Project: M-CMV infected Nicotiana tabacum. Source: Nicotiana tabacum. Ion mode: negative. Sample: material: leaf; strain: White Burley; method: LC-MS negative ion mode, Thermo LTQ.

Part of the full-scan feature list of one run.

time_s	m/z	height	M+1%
196	871.4	1.1e3	-
196	258.9	8.4e2	-
196	819.3	8.2e2	41
196	435.4	6.2e2	-
196	457.5	6.1e2	-
196	684.4	1.8e3	43
197	90.2	2.4e3	-
197	670.2	2.1e3	40
197	342.2	7.0e2	-
197	407.2	6.0e2	-
197	423.3	1.3e3	-
197	481.2	1.0e3	45
197	730.4	9.9e2	-
197	419.3	8.1e2	-
197	505.3	5.5e2	-
197	434.4	5.5e2	-
197	468.4	4.9e2	-
198	209.1	1.0e3	-
198	479.1	7.3e2	-
198	383.3	5.9e2	-
198	642.9	4.8e2	-
198	475.3	4.2e3	31
198	518.9	2.7e3	-
198	449.2	9.8e2	-
198	344.3	8.5e2	-
198	478.4	7.3e2	-
198	872.4	6.3e2	-
198	353.1	6.2e2	-
198	425.4	6.1e2	-
198	563.5	5.4e2	-
199	417.2	3.4e3	-
199	805.4	3.4e3	54
199	317.0	1.8e3	-
199	339.2	5.9e2	-
199	480.3	5.3e2	-
199	585.3	5.0e2	-
199	266.4	4.8e2	-
199	429.2	1.6e3	28
199	330.3	1.3e3	-
199	381.2	1.1e3	37
199	312.8	5.2e2	-
200	803.1	2.4e3	48
200	559.3	1.4e3	49
200	647.4	1.2e3	36
200	836.7	8.7e2	-
200	401.1	8.1e2	-
200	431.2	7.4e2	-
200	859.4	6.5e2	-
200	646.3	5.6e2	-
200	254.5	2.3e3	-
200	320.1	1.9e3	31
200	647.1	9.7e2	44
200	314.8	8.4e2	-
200	649.2	4.9e2	-
201	415.2	1.7e3	-
201	717.4	8.6e2	39
201	687.4	6.6e2	-
201	481.1	1.3e3	-
201	577.5	9.7e2	-
201	587.3	6.2e2	-
201	938.4	6.1e2	56
202	416.5	1.8e3	-
202	465.0	1.6e3	24
202	208.1	1.3e3	-
202	441.3	7.2e2	-
202	669.4	5.8e2	-
202	298.2	5.6e2	-
202	605.2	5.3e2	-
202	265.4	1.0e3	-
202	197.1	1.0e3	-
202	236.2	7.6e2	-
202	317.4	5.3e2	-
202	356.4	5.1e2	-
203	385.2	1.1e3	-
203	314.3	1.0e3	-
203	295.1	8.7e2	-
203	392.2	7.0e2	-
203	521.9	6.4e2	-
203	384.3	4.8e2	-
203	431.0	2.6e3	31
203	285.2	1.1e3	-
203	300.2	8.2e2	-
203	313.1	8.0e2	-
203	447.4	7.3e2	-
203	386.4	5.2e2	-
204	439.3	1.0e3	31
204	391.2	7.3e2	-
204	311.2	5.2e2	-
204	686.4	1.5e3	-
204	367.0	6.5e2	-
204	240.0	5.6e2	-
205	379.0	5.0e2	-
206	819.2	2.5e3	47
206	488.4	1.4e3	43
206	785.6	6.8e2	-
206	326.9	6.4e2	-
206	534.5	6.2e2	-
206	979.2	6.2e2	85
206	388.7	6.1e2	-
206	317.1	4.8e2	-
